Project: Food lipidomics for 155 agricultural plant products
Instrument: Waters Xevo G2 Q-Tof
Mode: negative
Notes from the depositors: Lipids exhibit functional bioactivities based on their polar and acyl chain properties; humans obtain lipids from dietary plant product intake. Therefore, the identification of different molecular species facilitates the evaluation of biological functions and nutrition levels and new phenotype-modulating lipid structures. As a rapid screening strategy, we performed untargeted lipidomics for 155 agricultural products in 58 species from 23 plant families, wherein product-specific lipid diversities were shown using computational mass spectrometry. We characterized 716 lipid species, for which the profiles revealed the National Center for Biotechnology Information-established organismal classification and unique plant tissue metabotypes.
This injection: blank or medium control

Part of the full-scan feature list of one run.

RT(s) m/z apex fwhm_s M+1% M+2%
512 106.040 1.3e2 2 - -
513 137.006 3.1e2 1 - -
513 197.803 2.8e2 2 - -
513 670.452 1.8e2 2 - -
513 110.035 1.1e2 2 - -
513 136.055 1.2e2 4 - -
514 195.808 2.9e2 2 - -
514 134.033 1.2e2 2 - -
514 322.715 3.0e2 2 - -
514 219.840 2.4e2 1 - -
514 134.037 2.0e2 2 - -
514 320.715 3.9e2 2 - -
514 756.446 2.2e2 2 - -
515 124.051 1.6e2 2 - -
515 793.421 9.4e1 2 - -
515 693.441 2.4e2 2 - -
515 221.843 1.8e2 1 - -
515 181.931 9.5e1 3 - -
515 146.881 2.0e2 2 - -
515 174.960 1.2e2 1 - -
516 697.466 2.4e2 1 - -
516 113.003 9.5e1 2 - -
516 669.443 3.0e2 3 - -
516 221.844 1.6e2 1 - -
517 729.430 2.0e2 2 - -
517 673.474 1.9e2 2 - -
517 162.842 1.1e2 2 - -
517 130.990 1.0e2 1 - -
517 324.714 2.2e2 1 - -
517 123.055 2.5e2 2 - -
517 197.812 2.4e2 2 - -
517 146.964 2.0e2 5 - -
518 693.445 3.0e2 2 59 -
518 107.024 9.5e1 2 - -
518 125.033 1.1e2 3 - -
518 697.475 2.0e2 2 - -
518 146.967 2.1e2 3 - -
518 286.757 1.2e2 2 - -
520 150.069 1.3e2 2 - -
520 137.033 1.3e2 2 - -
520 696.460 3.2e2 1 - -
520 669.453 3.0e2 2 - -
521 110.035 1.9e2 6 - -
521 219.845 2.2e2 3 - -
521 791.431 1.4e2 2 - -
522 755.413 2.9e2 1 - -
522 146.960 2.8e2 1 - -
522 148.052 2.5e2 2 - -
522 162.837 1.2e2 3 - -
522 147.063 9.3e1 2 - -
522 195.809 3.1e2 1 - -
523 670.469 1.6e2 1 - -
523 113.000 1.6e2 2 - -
523 137.011 9.7e1 3 - -
523 146.966 2.8e2 1 - -
523 134.035 2.1e2 2 - -
523 758.462 1.2e2 1 - -
523 182.841 1.4e2 2 - -
523 672.464 3.3e2 3 - -
523 791.410 1.2e2 3 - -
523 142.882 3.0e2 4 - -
523 219.849 2.2e2 3 - -
524 696.452 3.6e2 2 - -
524 322.717 3.0e2 6 - -
524 221.842 3.5e2 2 - -
525 216.911 1.5e2 2 - -
525 197.809 3.8e2 2 - -
525 673.483 1.6e2 2 - -
525 199.806 2.0e2 7 - -
525 181.939 1.4e2 3 - -
526 146.967 1.8e2 3 - -
526 148.047 8.6e1 1 - -
526 108.019 1.7e2 2 - -
526 257.820 1.7e2 3 - -
526 195.811 3.7e2 5 - -
526 199.809 9.9e1 2 - -
527 322.712 3.1e2 4 - -
527 697.481 1.9e2 1 - -
527 142.879 2.9e2 1 - -
527 182.835 1.2e2 2 - -
528 162.842 1.4e2 2 - -
528 673.488 3.9e2 1 - -
528 112.998 2.6e2 2 - -
528 756.437 1.6e2 1 - -
528 221.842 2.3e2 6 - -
528 150.063 1.6e2 2 - -
528 696.466 2.4e2 3 - -
528 216.906 1.5e2 2 - -
528 136.053 1.4e2 2 - -
528 137.038 1.3e2 1 - -
529 691.434 1.9e2 2 - -
529 139.008 1.4e2 1 - -
529 320.716 3.4e2 4 - -
529 106.042 1.9e2 3 - -
529 127.051 1.5e2 1 - -
530 144.882 3.1e2 9 - -
530 815.411 1.0e2 2 - -
531 219.844 2.5e2 3 - -
531 324.708 2.4e2 2 - -
531 697.483 2.1e2 3 - -
531 734.464 1.2e2 3 - -
531 160.842 8.5e1 3 - -
532 125.035 1.7e2 3 - -
532 432.633 1.3e2 1 - -
532 123.058 1.6e2 3 - -
533 320.723 2.2e2 2 - -
533 142.883 2.3e2 3 - -
533 339.840 1.8e2 1 - -
533 729.411 1.0e2 3 - -
534 148.057 1.5e2 2 - -
534 106.041 2.8e2 2 - -
534 322.711 2.5e2 3 - -
534 696.464 2.3e2 2 - -
534 187.942 1.2e2 2 - -
534 132.053 9.7e1 2 - -
534 693.447 3.5e2 3 - -
534 124.050 2.0e2 2 - -
534 182.838 1.8e2 2 - -
534 146.960 1.6e2 1 - -
534 134.038 1.4e2 4 - -
534 756.428 3.0e2 3 - -
535 219.843 2.1e2 2 - -
535 110.043 8.7e1 2 - -
535 146.966 3.1e2 3 - -
535 693.464 4.0e2 3 - -
535 123.058 3.4e2 4 - -
535 672.477 3.0e2 3 - -
536 195.809 2.8e2 4 - -
536 322.715 3.9e2 4 - -
536 137.039 2.1e2 2 - -
536 669.452 3.9e2 3 - -
536 734.464 1.4e2 2 - -
537 142.884 3.5e2 2 - -
537 197.811 2.6e2 2 - -
537 106.041 1.9e2 1 - -
537 160.842 1.6e2 2 - -
537 226.897 1.4e2 2 - -
537 204.934 1.1e2 2 - -
538 134.037 2.1e2 1 - -
538 288.752 9.1e1 2 - -
538 165.017 9.8e1 2 - -
538 144.884 3.3e2 5 - -
538 142.885 2.4e2 1 - -
538 255.822 1.6e2 2 - -
539 286.749 1.3e2 3 - -
539 128.034 1.1e2 2 - -
539 322.705 2.6e2 1 - -
540 162.840 2.2e2 1 - -
540 121.029 1.4e2 1 - -
540 187.945 1.4e2 1 - -
540 181.940 2.7e2 2 - -
540 146.966 2.1e2 1 - -
540 123.054 1.9e2 2 - -
541 669.446 3.9e2 6 - -
541 148.049 1.4e2 2 - -
541 136.054 1.1e2 1 - -
541 696.464 2.6e2 3 - -
541 160.842 1.9e2 1 - -
541 673.465 1.2e2 2 - -
542 221.846 1.9e2 2 - -
542 199.805 1.8e2 2 - -
542 134.039 1.0e2 2 - -
542 197.808 3.2e2 2 - -
542 320.719 3.2e2 2 - -
543 219.844 3.3e2 2 - -
543 142.878 1.5e2 1 - -
543 130.047 1.1e2 2 - -
543 697.472 2.4e2 1 - -
543 216.909 1.1e2 2 - -
544 187.942 2.1e2 2 - -
544 106.042 2.0e2 2 - -
544 144.883 2.9e2 1 - -
544 182.839 1.8e2 2 - -
544 769.434 1.2e2 3 - -
545 255.824 1.5e2 3 - -
545 124.052 1.3e2 3 - -
545 813.388 9.8e1 2 - -
545 187.941 3.4e2 1 - -
545 256.872 2.0e2 1 - -
546 694.452 1.6e2 2 - -
546 673.483 1.3e2 3 - -
546 113.000 1.3e2 3 - -
546 195.812 3.4e2 2 - -
546 142.883 2.8e2 4 - -
546 119.950 9.6e1 1 - -
547 219.846 2.2e2 2 - -
547 139.009 1.7e2 3 - -
547 320.714 4.0e2 7 - -
547 221.835 3.2e2 2 - -
547 110.042 2.8e2 2 - -
547 123.059 3.1e2 2 - -
547 324.718 2.2e2 2 - -
547 221.841 1.6e2 1 - -
547 148.047 8.8e1 2 - -
548 134.037 3.8e2 2 - -
548 127.052 1.2e2 3 - -
548 673.474 2.8e2 2 - -
548 124.053 1.6e2 2 - -
548 124.048 1.1e2 2 - -
549 144.883 3.7e2 4 - -
549 122.035 1.8e2 1 - -
549 144.880 3.8e2 1 - -
549 130.992 1.5e2 1 - -
549 106.038 1.4e2 2 - -
549 187.942 2.7e2 2 - -
549 485.283 1.2e2 2 - -
549 187.938 3.3e2 2 - -
550 669.444 4.0e2 2 - -
550 257.823 1.1e2 3 - -
550 693.440 2.6e2 2 - -
550 182.839 1.6e2 2 - -
551 136.048 9.4e1 2 - -
551 695.475 4.0e2 2 - -
551 216.909 2.2e2 4 - -
551 694.459 2.6e2 4 - -
552 106.043 2.3e2 2 - -
552 144.879 2.4e2 3 - -
552 698.479 3.8e2 1 - -
552 219.848 1.6e2 1 - -
552 670.462 1.5e2 2 - -
553 124.051 2.4e2 1 - -
553 121.037 1.8e2 3 - -
553 187.943 1.3e2 2 - -
553 221.838 2.6e2 2 - -
553 181.936 1.8e2 1 - -
553 195.812 2.9e2 2 - -
553 123.054 2.7e2 2 - -
553 139.005 2.9e2 1 - -
553 136.052 1.4e2 1 - -
554 148.051 2.5e2 2 - -
554 693.438 2.3e2 2 - -
554 199.807 2.2e2 3 - -
554 162.842 2.0e2 2 - -
554 672.469 3.4e2 7 - -
554 669.423 1.5e2 2 - -
554 696.486 1.7e2 3 - -
554 791.406 1.1e2 3 - -
554 255.825 1.0e2 2 - -
555 110.033 1.8e2 2 - -
555 197.811 3.1e2 3 - -
555 324.711 2.4e2 3 - -
556 669.447 2.2e2 1 - -
556 120.056 1.8e2 2 - -
556 199.810 1.7e2 1 - -
556 694.443 1.4e2 2 - -
556 219.844 2.6e2 1 - -
557 696.450 1.3e2 3 - -
557 187.942 1.3e2 2 - -
558 195.807 2.1e2 2 - -
558 669.445 3.3e2 3 - -
558 148.052 1.8e2 3 - -
558 144.879 2.8e2 4 - -
558 119.948 1.4e2 5 - -
558 261.879 2.0e2 1 - -
558 124.053 1.6e2 3 - -
559 123.055 2.7e2 2 - -
559 146.967 3.5e2 2 - -
559 255.822 1.4e2 2 - -
560 693.451 3.9e2 3 - -
560 137.027 9.2e1 1 - -
560 142.881 3.1e2 2 - -
560 696.468 3.0e2 2 - -
560 792.407 1.3e2 2 - -
560 734.452 8.8e1 2 - -
560 123.017 2.3e2 2 - -
561 756.435 1.2e2 1 - -
561 137.009 1.0e2 2 - -
561 197.803 1.7e2 1 - -
561 672.466 2.5e2 2 - -
561 144.882 2.4e2 3 - -
561 694.451 1.8e2 2 - -
561 123.023 8.8e1 2 - -
562 195.813 2.8e2 2 - -
562 164.833 1.0e2 2 - -
563 144.879 2.6e2 1 - -
563 324.716 2.0e2 2 - -
563 148.053 1.7e2 4 - -
563 181.939 1.9e2 3 - -
563 123.059 1.9e2 1 - -
563 124.049 1.1e2 2 - -
564 146.967 2.9e2 2 - -
564 693.452 2.8e2 2 - -
564 150.065 8.9e1 2 - -
564 697.478 2.6e2 4 - -
564 174.958 1.4e2 3 - -
564 142.885 2.4e2 1 - -
564 734.460 9.0e1 2 - -
564 670.465 1.2e2 1 - -
565 182.837 1.7e2 2 - -
565 201.957 1.6e2 2 - -
565 107.024 9.8e1 1 - -
565 112.040 3.2e2 3 - -
565 139.009 1.2e2 2 - -
565 146.963 2.6e2 1 - -
565 669.448 1.7e2 1 - -
565 672.464 2.1e2 2 - -
565 199.806 1.8e2 3 - -
565 169.872 1.1e2 2 - -
566 142.880 2.9e2 2 - -
566 734.451 1.4e2 2 - -
567 195.807 2.8e2 4 - -
567 199.802 2.0e2 2 - -
567 113.038 8.6e1 3 - -
567 197.804 2.7e2 1 - -
567 160.839 1.7e2 3 - -
568 219.844 2.6e2 5 - -
568 137.007 1.4e2 1 - -
568 162.834 1.0e2 2 - -
568 106.041 2.6e2 1 - -
568 181.941 1.1e2 2 - -
569 320.711 2.9e2 2 - -
569 124.053 1.7e2 3 - -
569 187.940 1.3e2 2 - -
569 142.884 2.0e2 1 - -
569 195.804 1.6e2 1 - -
569 377.269 1.2e2 2 - -
570 146.967 2.9e2 1 - -
570 134.037 1.6e2 2 - -
570 672.466 2.8e2 4 - -
570 182.833 2.6e2 1 - -
570 697.479 2.3e2 3 - -
570 219.848 3.2e2 1 - -
570 120.053 9.5e1 2 - -
571 146.877 1.6e2 2 - -
571 106.037 1.2e2 2 - -
571 226.895 1.0e2 2 - -
571 219.839 3.8e2 2 - -
572 669.451 3.1e2 2 - -
572 142.881 2.1e2 1 - -
572 793.413 1.2e2 2 - -
572 157.933 1.2e2 1 - -
572 187.941 2.0e2 1 - -
573 221.837 2.2e2 3 - -
573 754.420 2.0e2 2 - -
573 182.835 1.4e2 3 - -
573 139.002 2.5e2 1 - -
573 318.717 1.7e2 4 - -
573 110.038 1.2e2 1 - -
574 669.447 3.0e2 2 - -
574 107.023 1.2e2 3 - -
574 195.815 2.8e2 2 - -
574 216.908 1.7e2 2 - -
574 134.035 2.3e2 2 - -
574 130.990 1.5e2 2 - -
574 142.886 3.1e2 2 - -
574 694.447 2.0e2 3 - -
574 181.930 9.2e1 4 - -
574 769.428 8.5e1 1 - -
575 106.045 1.5e2 2 - -
575 125.033 1.2e2 1 - -
575 112.996 1.7e2 3 - -
575 197.807 2.2e2 3 - -
575 142.877 1.9e2 1 - -
576 119.943 1.0e2 3 - -
576 122.037 1.5e2 1 - -
576 322.718 3.0e2 2 - -
577 288.750 8.7e1 2 - -
577 669.436 3.5e2 2 - -
577 691.418 1.0e2 3 - -
577 106.039 1.7e2 2 - -
577 137.011 1.6e2 1 - -
578 197.805 3.2e2 2 - -
578 164.039 1.2e2 2 - -
578 216.912 8.8e1 2 - -
579 123.052 2.4e2 1 - -
579 432.626 1.9e2 1 - -
580 112.998 1.7e2 3 - -
580 142.881 2.5e2 1 - -
580 137.003 2.1e2 2 - -
580 694.440 1.2e2 2 - -
580 221.841 2.0e2 5 - -
580 181.936 3.1e2 2 - -
580 139.006 1.1e2 2 - -
581 673.467 2.5e2 3 - -
581 322.718 3.1e2 2 - -
581 107.024 1.6e2 1 - -
581 110.032 1.5e2 2 - -
581 111.022 1.3e2 1 - -
581 124.046 2.4e2 1 - -
581 127.047 1.6e2 3 - -
581 257.821 1.3e2 1 - -
581 492.106 1.2e2 1 - -
582 195.814 3.3e2 4 - -
582 106.038 1.8e2 2 - -
582 219.843 2.2e2 2 - -
582 137.009 1.5e2 4 - -
582 113.000 9.9e1 1 - -
583 144.878 2.9e2 1 - -
583 157.052 8.6e1 4 - -
583 160.841 1.4e2 2 - -
583 324.715 1.6e2 2 - -
583 216.906 2.1e2 1 - -
584 146.964 3.0e2 5 - -
584 187.936 1.0e2 2 - -
584 197.809 3.6e2 1 - -
585 139.004 1.4e2 2 - -
585 219.851 1.9e2 1 - -
586 670.467 2.6e2 2 - -
586 693.429 1.5e2 2 - -
586 197.806 3.5e2 2 - -
